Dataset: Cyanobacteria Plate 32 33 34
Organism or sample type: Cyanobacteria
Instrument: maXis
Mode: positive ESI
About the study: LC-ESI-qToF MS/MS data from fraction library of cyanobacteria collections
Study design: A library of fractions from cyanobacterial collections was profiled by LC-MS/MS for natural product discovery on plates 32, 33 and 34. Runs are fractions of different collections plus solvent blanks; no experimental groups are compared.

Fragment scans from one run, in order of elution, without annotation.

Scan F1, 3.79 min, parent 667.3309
main peaks (15-100%): m/z 667.330
other peaks (0-15%): m/z 266.094 / 336.228 / 484.239 / 498.253 / 571.290 / 581.260 / 639.335 / 649.320 / 651.323

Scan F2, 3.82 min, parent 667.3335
main peaks (15-100%): m/z 667.333
other peaks (0-15%): m/z 323.156 / 437.199 / 484.244 / 498.264 / 552.258 / 570.280 / 581.257 / 582.262 / 597.248 / 639.346 / 640.331 / 649.320 / 665.315

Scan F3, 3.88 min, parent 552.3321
main peaks (15-100%): m/z 159.118 / 165.091 / 177.050 / 277.141 / 283.205 / 307.188 / 311.199 / 329.226 / 372.219 / 433.255 / 492.307 / 493.318 / 537.357 / 552.333

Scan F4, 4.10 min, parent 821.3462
main peaks (15-100%): m/z 120.079 / 142.087 / 170.080 / 230.156 / 275.175 / 284.148 / 353.168 / 357.150 / 385.145 / 519.188 / 821.345
other peaks (0-15%): m/z 174.130 / 285.151 / 315.191

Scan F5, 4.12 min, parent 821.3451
main peaks (15-100%): m/z 142.085 / 170.081 / 174.128 / 275.174 / 284.148 / 353.170 / 357.147 / 519.183 / 821.346
other peaks (0-15%): m/z 111.082 / 120.080 / 188.090 / 230.152 / 285.151

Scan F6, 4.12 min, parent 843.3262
main peaks (15-100%): m/z 843.326
other peaks (0-15%): m/z 142.085 / 347.156 / 460.210 / 484.246 / 607.281 / 607.352 / 649.327 / 650.322 / 661.319 / 715.269 / 757.256 / 759.265 / 841.344

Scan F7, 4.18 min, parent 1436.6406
main peaks (15-100%): m/z 729.313 / 730.317 / 731.318
other peaks (0-15%): m/z 649.320 / 652.332 / 732.326 / 843.333 / 844.338

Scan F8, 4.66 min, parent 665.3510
main peaks (15-100%): m/z 665.350
other peaks (0-15%): m/z 268.113 / 337.170 / 410.205 / 411.205 / 484.242 / 496.282 / 498.230 / 568.301 / 579.281 / 580.283 / 595.282 / 637.359 / 662.331

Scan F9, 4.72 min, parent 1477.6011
main peaks (15-100%): m/z 739.304 / 740.306
other peaks (0-15%): m/z 465.138 / 627.339 / 628.341 / 659.310 / 741.304 / 742.305

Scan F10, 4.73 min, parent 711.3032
main peaks (15-100%): m/z 711.301
other peaks (0-15%): m/z 337.177 / 542.235 / 622.323 / 649.323 / 683.305

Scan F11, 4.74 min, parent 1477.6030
main peaks (15-100%): m/z 627.339 / 739.305 / 740.306 / 741.309
other peaks (0-15%): m/z 465.136 / 628.346 / 659.307 / 742.302 / 743.330 / 761.282

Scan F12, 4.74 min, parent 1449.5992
main peaks (15-100%): m/z 711.303 / 712.307 / 761.284 / 762.286
other peaks (0-15%): m/z 689.330 / 713.304 / 714.303 / 739.297 / 763.285 / 764.286

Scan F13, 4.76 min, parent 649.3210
main peaks (15-100%): m/z 649.319
other peaks (0-15%): m/z 266.097 / 347.160 / 414.176 / 452.252 / 466.188 / 480.246 / 484.244 / 552.269 / 553.253 / 621.331 / 622.331 / 623.350 / 646.378

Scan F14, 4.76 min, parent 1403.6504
main peaks (15-100%): m/z 665.352 / 666.355 / 761.286 / 762.290
other peaks (0-15%): m/z 667.358 / 763.287

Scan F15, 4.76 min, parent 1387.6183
main peaks (15-100%): m/z 649.320 / 650.323 / 761.287 / 762.289
other peaks (0-15%): m/z 643.370 / 644.371 / 645.367 / 651.325 / 665.352 / 666.365 / 743.328 / 761.384 / 763.291

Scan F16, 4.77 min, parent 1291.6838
main peaks (15-100%): m/z 649.323 / 665.352 / 666.357
other peaks (0-15%): m/z 650.325 / 667.356

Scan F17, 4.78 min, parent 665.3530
main peaks (15-100%): m/z 665.354
other peaks (0-15%): m/z 323.179 / 387.191 / 410.205 / 411.209 / 482.227 / 484.238 / 496.277 / 497.283 / 551.286 / 568.295 / 579.280 / 580.281 / 637.359

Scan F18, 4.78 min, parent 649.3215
main peaks (15-100%): m/z 649.320
other peaks (0-15%): m/z 144.090 / 337.173 / 353.152 / 394.171 / 452.255 / 480.254 / 484.235 / 524.269 / 552.271 / 563.246 / 621.329 / 622.332 / 646.377

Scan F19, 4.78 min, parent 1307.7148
main peaks (15-100%): m/z 665.353 / 666.355
other peaks (0-15%): m/z 667.357

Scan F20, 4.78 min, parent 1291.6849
main peaks (15-100%): m/z 649.321 / 665.352 / 666.355
other peaks (0-15%): m/z 650.325 / 666.438 / 667.355

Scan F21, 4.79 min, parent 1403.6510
main peaks (15-100%): m/z 665.352 / 666.354 / 667.355 / 761.284 / 762.289
other peaks (0-15%): m/z 763.283

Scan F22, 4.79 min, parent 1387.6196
main peaks (15-100%): m/z 649.319 / 650.326 / 665.350 / 761.286 / 762.288 / 763.290
other peaks (0-15%): m/z 643.366 / 643.426 / 644.374 / 666.353 / 740.343 / 743.338 / 744.320 / 762.367

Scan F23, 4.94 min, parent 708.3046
main peaks (15-100%): m/z 649.319 / 708.304
other peaks (0-15%): m/z 142.086 / 399.182 / 472.238 / 474.254 / 480.246 / 552.269 / 553.272 / 563.244 / 621.328 / 650.324 / 651.333 / 688.329

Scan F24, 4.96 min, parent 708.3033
main peaks (15-100%): m/z 649.318 / 708.302
other peaks (0-15%): m/z 223.126 / 291.192 / 320.151 / 337.171 / 347.153 / 496.232 / 563.249 / 621.329 / 622.233 / 650.326 / 651.330 / 688.325

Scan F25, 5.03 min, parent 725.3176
main peaks (15-100%): m/z 725.319
other peaks (0-15%): m/z 365.189 / 421.168 / 484.241 / 563.250 / 628.263 / 640.244 / 649.321 / 697.328

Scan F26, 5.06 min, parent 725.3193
main peaks (15-100%): m/z 725.320
other peaks (0-15%): m/z 188.064 / 347.158 / 542.186 / 556.242 / 563.241 / 622.338 / 628.281 / 639.235 / 640.250 / 649.330 / 650.322 / 697.313 / 723.330

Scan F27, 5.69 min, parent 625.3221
main peaks (15-100%): m/z 142.086 / 182.082 / 188.091 / 283.144 / 284.147 / 470.225 / 625.325
other peaks (0-15%): m/z 136.074 / 164.070 / 181.097 / 315.192 / 438.232 / 471.230 / 622.024

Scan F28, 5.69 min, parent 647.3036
main peaks (15-100%): m/z 647.304
other peaks (0-15%): m/z 305.125 / 333.134 / 436.181 / 478.233 / 478.310 / 479.229 / 513.195 / 514.192 / 550.247

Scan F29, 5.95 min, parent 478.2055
main peaks (15-100%): m/z 344.256 / 478.205
other peaks (0-15%): m/z 105.068 / 119.086 / 230.189 / 345.263 / 366.236 / 476.252

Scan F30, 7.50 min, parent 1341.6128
main peaks (15-100%): m/z 1341.617
other peaks (0-15%): m/z 649.316 / 660.317 / 715.279 / 1017.462 / 1319.628 / 1320.627 / 1321.621 / 1322.640

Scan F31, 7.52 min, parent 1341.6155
main peaks (15-100%): m/z 1341.617
other peaks (0-15%): m/z 353.173 / 462.260 / 627.340 / 628.341 / 659.310 / 660.315 / 661.316 / 679.299 / 1319.628 / 1320.633 / 1321.637 / 1322.638 / 1323.650

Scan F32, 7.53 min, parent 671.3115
main peaks (15-100%): m/z 120.081 / 142.086 / 170.081 / 671.312
other peaks (0-15%): m/z 111.080 / 174.125 / 258.147 / 275.171 / 284.148 / 353.173 / 383.146 / 520.236 / 521.229 / 628.218

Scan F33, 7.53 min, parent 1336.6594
main peaks (15-100%): m/z 462.261 / 627.340 / 628.341 / 659.308 / 660.314 / 679.290 / 679.790 / 1319.633 / 1320.639 / 1321.634 / 1322.633
other peaks (0-15%): m/z 661.327 / 1017.469 / 1045.448

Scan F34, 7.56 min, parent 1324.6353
main peaks (15-100%): m/z 331.147 / 353.172 / 462.259 / 463.262 / 627.338 / 628.343 / 659.309 / 660.312 / 661.320 / 662.322 / 1319.633 / 1320.635 / 1321.637 / 1322.634

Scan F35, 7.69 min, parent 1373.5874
main peaks (15-100%): m/z 715.287 / 1373.586
other peaks (0-15%): m/z 353.177 / 462.255 / 627.336 / 681.293 / 682.284 / 716.286 / 747.251 / 890.354 / 1351.607 / 1352.599 / 1353.611 / 1354.602

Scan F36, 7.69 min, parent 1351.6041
main peaks (15-100%): m/z 353.174 / 462.263 / 463.266 / 627.341 / 628.340 / 1049.438 / 1351.605
other peaks (0-15%): m/z 275.174 / 315.194 / 354.175 / 599.340 / 659.306 / 892.359 / 1077.434

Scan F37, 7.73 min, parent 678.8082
main peaks (15-100%): m/z 111.081 / 120.081 / 121.083 / 142.086 / 170.082 / 284.149 / 353.171 / 419.127 / 627.342 / 676.305 / 676.807
other peaks (0-15%): m/z 171.083 / 418.116 / 462.262

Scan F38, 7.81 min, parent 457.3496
main peaks (15-100%): m/z 457.350
other peaks (0-15%): m/z 261.130

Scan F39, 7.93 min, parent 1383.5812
main peaks (15-100%): m/z 353.172 / 418.122 / 627.340 / 628.338 / 664.292 / 692.292 / 693.297 / 694.289 / 1383.577
other peaks (0-15%): m/z 315.188 / 463.257 / 472.248 / 629.356 / 695.303

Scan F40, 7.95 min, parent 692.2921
main peaks (15-100%): m/z 142.086 / 170.080 / 284.149 / 353.172 / 390.129 / 418.123 / 627.338 / 692.292
other peaks (0-15%): m/z 120.080 / 275.176 / 354.173 / 391.131 / 599.346 / 628.340

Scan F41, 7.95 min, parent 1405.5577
main peaks (15-100%): m/z 649.317 / 714.276 / 715.274 / 716.275 / 1405.564
other peaks (0-15%): m/z 531.282 / 650.320 / 717.275

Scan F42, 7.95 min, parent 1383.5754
main peaks (15-100%): m/z 353.172 / 418.121 / 627.340 / 628.341 / 629.343 / 692.292 / 693.294 / 694.290 / 1383.570
other peaks (0-15%): m/z 419.126 / 462.266 / 664.295 / 1081.423 / 1110.416

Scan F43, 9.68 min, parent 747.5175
main peaks (15-100%): m/z 216.142
other peaks (0-15%): m/z 195.024 / 217.146 / 260.129 / 563.342 / 747.513

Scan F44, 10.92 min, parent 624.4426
main peaks (15-100%): m/z 621.432 / 622.435
other peaks (0-15%): m/z 296.126 / 350.230 / 495.293 / 496.290

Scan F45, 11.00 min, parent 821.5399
main peaks (15-100%): m/z 821.542
other peaks (0-15%): m/z 168.052

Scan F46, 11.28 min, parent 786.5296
main peaks (15-100%): m/z 123.091 / 124.087 / 125.086
other peaks (0-15%): m/z 172.099

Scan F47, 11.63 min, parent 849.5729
main peaks (15-100%): m/z 849.571
other peaks (0-15%): m/z 509.313
